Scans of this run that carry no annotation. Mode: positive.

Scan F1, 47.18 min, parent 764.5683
184.0065   11
378.2551   100
387.2671   46
404.3137   10
406.2875   8
623.5414   35
746.5878   17

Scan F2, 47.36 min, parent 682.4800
256.2711   10
264.2421   69
282.2749   7
283.3330   13
311.2936   7
331.2800   9
345.2398   6
444.4207   8
502.5721   100
520.6523   28
522.4074   9
535.7354   8
536.6775   41
547.4067   10
548.3713   8
558.5247   47
595.1531   9
626.5327   21
640.7260   6
664.7744   29
665.6599   38
673.8594   25

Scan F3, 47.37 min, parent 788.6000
184.0447   100
185.0221   25
186.0213   8
603.5856   30

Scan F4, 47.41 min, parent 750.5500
184.0511   14
185.0312   5
359.2157   19
361.3008   18
364.2377   100
365.2542   6
387.2741   49
390.2619   69
392.2839   64
609.5870   14
732.5502   33

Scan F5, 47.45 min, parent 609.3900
355.0426   38
496.2853   4
497.2724   8
552.3960   23
553.3302   100
554.0505   4

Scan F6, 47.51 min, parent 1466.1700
706.6848   4
718.6066   15
719.6133   17
720.6348   74
721.6021   9
722.6112   4
734.7035   12
745.6873   5
746.6475   100
747.6533   37
748.6511   23
760.7543   20
761.6190   6
903.6963   7
929.7161   7
1407.1389   8

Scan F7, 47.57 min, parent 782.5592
184.0169   55
599.5154   15
627.5417   100
628.1702   5
641.5491   33
723.4828   82

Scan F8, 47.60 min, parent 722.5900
184.0129   100
185.0045   30
186.0169   13
663.4612   40

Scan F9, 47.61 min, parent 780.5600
184.0094   38
387.2807   7
388.2527   5
389.3000   19
390.2634   89
391.2644   100
392.2642   50
393.2805   15
394.2796   14
395.3036   9
625.5388   10
639.5646   46
721.5743   26
762.5800   31

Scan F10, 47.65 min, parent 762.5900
184.0070   100
184.9941   29
186.0143   11
577.4961   6

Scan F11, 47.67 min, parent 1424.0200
481.5811   10
664.5370   6
679.1029   14
692.9203   17
703.7421   26
704.8036   19
706.6541   100
718.6210   98
719.6727   26
720.6588   34
734.7090   9
746.6417   28
747.6688   6
887.9241   10
901.7838   8
902.6549   5
903.6498   14
904.7064   20

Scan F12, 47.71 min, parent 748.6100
183.9978   100
184.9961   27
186.0230   11
364.2352   10
385.2520   4

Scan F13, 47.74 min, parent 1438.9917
692.6506   6
693.6323   10
718.6186   58
719.6254   59
720.6460   100
721.6870   83
732.5995   7
733.6639   8
734.6348   8
735.7259   9
746.7094   7
747.7350   14
901.6464   9
902.6240   7
903.6665   4
904.7424   6
1380.2118   5

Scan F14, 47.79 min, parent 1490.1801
718.6134   8
720.6122   7
744.6080   59
745.7387   7
746.6149   100
747.2389   4
758.5968   12
760.6409   12
770.6270   5
772.6598   16
927.6786   9
929.7570   5
1431.1915   7

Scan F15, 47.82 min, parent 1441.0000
720.6931   99
721.7390   100
722.6222   5
734.6984   13
735.7292   13
903.7548   7
904.7725   7
1382.2329   7

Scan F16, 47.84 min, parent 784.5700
184.0347   100
629.5718   10
643.5968   5
724.5529   6
725.5237   22

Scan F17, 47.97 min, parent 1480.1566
719.6085   6
720.6024   100
734.6010   31
746.6258   36
747.6309   6
748.6006   8
760.6252   73
761.6774   7
774.6093   17
903.7781   4
943.7137   11
1421.1632   9

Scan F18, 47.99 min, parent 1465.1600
718.5958   49
719.6130   51
720.6133   44
721.6216   42
732.6031   10
733.6802   11
734.6927   6
735.5751   5
744.6301   28
745.6436   28
746.6296   97
747.6334   100
758.6213   5
759.6572   6
760.6599   13
761.6357   10
901.6633   6
902.7369   7
929.8185   6
930.8345   5
1406.2069   14

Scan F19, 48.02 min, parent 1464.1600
718.5986   57
720.6221   46
732.6451   12
734.6576   5
744.6315   32
745.5718   4
746.6495   100
758.6138   7
760.6589   12
901.8114   7
927.7122   5
929.7053   6
1405.1599   7

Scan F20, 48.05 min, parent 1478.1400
706.5724   6
718.6987   88
720.6216   25
732.5842   64
734.6702   16
744.7153   16
745.7733   4
746.6273   98
748.6478   5
758.6033   19
760.6119   100
772.6772   10
774.0420   4
774.7477   14
901.7692   5
915.6815   7
943.7528   9
1419.2228   13

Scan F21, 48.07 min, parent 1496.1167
720.5878   12
721.6434   26
722.5820   20
734.6637   13
735.6608   37
736.6821   11
746.6289   27
747.6340   68
748.6460   100
749.6415   66
750.7032   28
760.6971   23
761.6062   25
762.6772   17
763.6575   15
773.6842   9
774.6173   19
775.7368   29
776.6731   13
931.3787   7
932.7477   9
1437.1736   17

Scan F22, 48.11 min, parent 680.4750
184.1242   8
306.7603   8
339.2809   4
441.2151   5
553.7288   5
561.7590   11
568.3893   4
585.3596   6
662.6223   39
663.5339   100
664.7349   8

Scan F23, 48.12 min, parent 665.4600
552.3727   6
553.3470   13
608.4841   23
609.3942   100
610.0667   5

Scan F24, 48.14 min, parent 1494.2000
720.5997   12
721.5912   8
722.5836   4
734.5780   8
746.6220   61
747.6153   100
748.6008   63
760.6132   19
761.6383   17
762.6185   11
773.6356   7
774.6143   11
930.6692   7
931.6938   7
1435.1073   10

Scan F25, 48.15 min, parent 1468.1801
720.6584   59
721.6519   88
722.6402   48
734.6334   11
735.6564   16
736.6290   9
746.6698   53
747.6504   100
748.6276   62
760.6724   8
761.6541   16
762.6982   10
904.7101   8
905.7799   5
930.6937   8
931.7926   7
1409.3057   11

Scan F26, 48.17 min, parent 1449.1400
701.9564   4
703.7151   43
704.5482   4
705.6705   9
717.6794   5
718.6420   6
744.7056   15
746.6848   100
747.7129   8
759.7122   5
927.5294   9
929.6777   74

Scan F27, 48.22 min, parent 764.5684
184.0050   37
185.0568   9
186.0597   11
187.0697   4
378.2422   100
387.3186   42
392.3806   8
404.2901   13
406.3079   9
579.6105   10
609.5623   5
623.5291   65
663.5419   5
746.6404   22

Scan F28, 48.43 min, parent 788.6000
184.0138   100
185.0109   15
185.9988   4
603.5470   19

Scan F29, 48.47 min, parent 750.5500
184.0111   21
184.9980   9
185.9995   6
359.2380   13
361.2282   19
364.2325   100
365.2547   6
387.2703   44
390.2599   69
392.2861   46
609.5258   14
707.5034   24
732.5393   33

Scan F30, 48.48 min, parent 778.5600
361.2620   4
364.2542   12
385.2695   7
386.2708   13
387.2802   14
389.3198   14
390.2880   36
392.2953   37
393.2898   36
394.3031   18
415.3336   7
418.2958   25
637.5653   100
760.5864   22

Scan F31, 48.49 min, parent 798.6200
184.0314   100
185.0136   18
186.0142   6
657.5572   5
755.5325   17

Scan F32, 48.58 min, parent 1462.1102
703.6088   12
716.6093   12
717.6823   44
718.6644   64
719.6536   53
720.7180   28
732.6726   21
733.6177   18
742.5981   14
744.6851   88
745.6652   100
746.6518   48
747.6475   73
758.7465   29
759.6536   11
760.5773   17
761.5986   12
771.6353   14
901.7965   12
928.7003   31
943.7776   44
1404.1890   16

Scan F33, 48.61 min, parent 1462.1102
692.7795   4
703.5252   5
716.6147   20
718.6378   90
720.6266   12
732.1348   9
732.7833   10
742.6259   8
744.5973   100
746.6017   36
758.6562   21
760.7399   11
772.6741   12
899.8053   5
927.8303   10
1402.9995   4

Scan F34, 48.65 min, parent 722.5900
183.9978   100
184.9934   33
185.9868   13
364.2404   13
663.4382   24

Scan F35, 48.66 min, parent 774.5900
184.0098   100
184.9766   11
390.2397   10
731.5133   11

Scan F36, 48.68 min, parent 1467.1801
706.6639   4
719.6671   5
720.6067   88
721.6160   90
722.4874   5
734.6978   15
735.6506   20
746.6191   94
747.6497   100
748.6735   6
760.6438   21
761.7275   23
903.6101   6
904.7866   9
929.6625   5
930.7838   10
1408.2856   13

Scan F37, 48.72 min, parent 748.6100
184.0220   100
185.0035   26
186.0034   10
364.2408   13
385.2539   5

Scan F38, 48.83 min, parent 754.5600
361.2784   14
362.2897   26
363.2985   17
392.3279   62
393.3192   100
394.2987   56
613.6027   26
736.6174   31

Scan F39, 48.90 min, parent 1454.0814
693.6093   7
706.5964   9
707.6001   14
708.5794   7
709.5834   4
720.6770   100
721.7682   21
722.7168   14
732.7107   6
733.8590   13
734.6600   77
735.7041   11
736.7648   6
746.7220   12
747.6611   24
748.6793   24
761.7881   5
903.8096   4
904.7668   6
917.8344   6
931.9196   4
1395.1680   8

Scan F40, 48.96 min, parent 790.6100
183.9843   100
184.9808   22
185.9864   7
406.2720   9
605.5681   70
649.5182   21
747.4733   7

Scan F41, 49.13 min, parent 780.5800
184.0099   10
387.2848   23
388.2759   43
389.2753   28
392.2888   70
393.2719   100
394.2832   52
418.3051   9
419.3041   13
420.2955   9
611.5471   11
638.5874   5
639.5728   50
721.4973   8
761.5957   5
762.5888   34

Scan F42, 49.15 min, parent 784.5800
183.9860   100
184.9091   4
629.5479   15
643.5750   18
724.4966   19
725.4999   16

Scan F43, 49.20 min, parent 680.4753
184.1356   11
185.1125   8
309.3332   5
311.3887   6
395.2540   6
535.6174   10
537.6638   7
539.5967   35
555.5429   5
561.6063   9
567.3884   5
568.4352   9
583.5640   8
608.4725   5
623.5643   25
624.4980   100
662.5690   68
663.5626   46
670.9388   4

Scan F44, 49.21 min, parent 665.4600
552.3554   6
553.3517   13
608.4524   23
609.3917   100
610.0239   5

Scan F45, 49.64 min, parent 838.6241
184.0281   71
653.5903   100
654.5941   4
778.5972   17
779.6492   10

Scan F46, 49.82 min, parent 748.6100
184.0258   100
185.0027   26
186.0252   9
364.2741   47
385.2756   19
730.5335   9

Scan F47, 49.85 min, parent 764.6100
184.0146   100
184.9902   30
186.0040   12
378.2496   5
623.5273   6

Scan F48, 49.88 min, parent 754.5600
361.2378   5
362.2516   9
363.2455   6
392.2814   22
393.2755   33
394.2579   18
613.5561   100
614.1579   5
736.5502   11

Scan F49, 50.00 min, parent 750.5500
184.0298   7
359.2493   13
361.2692   17
364.2552   100
365.2494   5
387.2742   47
390.2715   72
392.2966   48
609.5458   15
707.5242   26
732.5546   32

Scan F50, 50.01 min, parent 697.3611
305.2935   19
323.2939   100
339.9978   23
680.2751   81

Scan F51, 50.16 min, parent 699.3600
305.2782   6
307.3517   8
323.3045   52
324.2982   22
325.3098   32
340.0485   7
340.9853   5
342.0059   11
682.2419   100

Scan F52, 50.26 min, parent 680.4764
184.0658   11
185.0424   5
311.2723   76
369.2959   7
370.2681   7
537.6210   11
567.4167   7
606.5659   5
623.4356   9
624.4832   100
625.1763   8
662.4890   48
663.5646   30
671.8777   8

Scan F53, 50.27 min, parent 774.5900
184.0120   100
184.9948   11
385.2594   5
390.2526   13
632.6179   6
633.6104   52
731.5179   31

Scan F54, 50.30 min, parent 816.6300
184.0250   100
185.0013   21
186.0287   5
432.3279   5
631.6089   10
757.5536   11

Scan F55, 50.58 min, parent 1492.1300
605.5953   12
720.6968   6
732.5778   88
734.6162   10
744.7019   7
745.8555   6
746.6012   100
747.6528   14
748.6729   9
758.6443   10
759.9680   10
760.6315   78
772.6818   17
774.6671   15
786.6809   7
788.7048   14
789.6199   11
915.7460   9
929.7540   7
971.7889   7
972.7346   11
1433.0941   10

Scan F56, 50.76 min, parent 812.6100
184.0503   100
185.0465   8
627.5844   92
628.5800   6
752.6042   30
753.5750   20
794.7102   8

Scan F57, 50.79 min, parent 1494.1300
606.6119   4
706.4283   40
720.6652   10
732.5347   26
733.5941   16
734.5909   84
746.5725   24
747.6228   21
748.6881   23
760.6229   100
761.5577   19
762.5571   31
774.6243   19
776.5395   7
788.5778   39
789.6462   7
802.6897   8
917.6461   5
943.7651   6
971.6696   6
972.6414   4
1435.1682   7

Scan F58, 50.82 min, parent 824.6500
184.0219   100
185.0144   11
625.5654   4
639.6125   4
681.6118   5
682.6332   8
683.6384   73
765.5515   4

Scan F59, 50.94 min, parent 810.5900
184.0141   73
625.5601   7
627.5651   17
655.6049   5
750.6097   9
751.5624   100

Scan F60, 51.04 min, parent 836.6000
184.0323   41
651.5657   100
653.5576   4
777.5909   20

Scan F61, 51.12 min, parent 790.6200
184.0130   100
184.9846   23
186.0083   8
605.5458   31
649.5334   8

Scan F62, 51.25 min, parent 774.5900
184.0304   100
185.0107   9
385.2343   5
390.2582   13
633.5917   18
731.5269   15

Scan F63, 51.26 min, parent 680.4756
184.0746   10
311.3183   9
500.5429   6
568.1751   14
606.4821   5
623.4407   12
624.4097   100
661.6894   4
662.5668   85
663.5443   28

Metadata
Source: Homo sapiens
MS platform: LTQ Orbitrap Velos
Study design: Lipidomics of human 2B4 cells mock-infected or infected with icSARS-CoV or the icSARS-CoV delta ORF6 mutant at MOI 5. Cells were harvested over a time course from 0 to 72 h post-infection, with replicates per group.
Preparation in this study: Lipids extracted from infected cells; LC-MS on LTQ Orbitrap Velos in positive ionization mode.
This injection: dose: MOI 5; method: lipidomics, positive ionization, LTQ Orbitrap Velos; strain: 2B4; time: 36 h post-infection; material: cells; treatment: mock infection
Title: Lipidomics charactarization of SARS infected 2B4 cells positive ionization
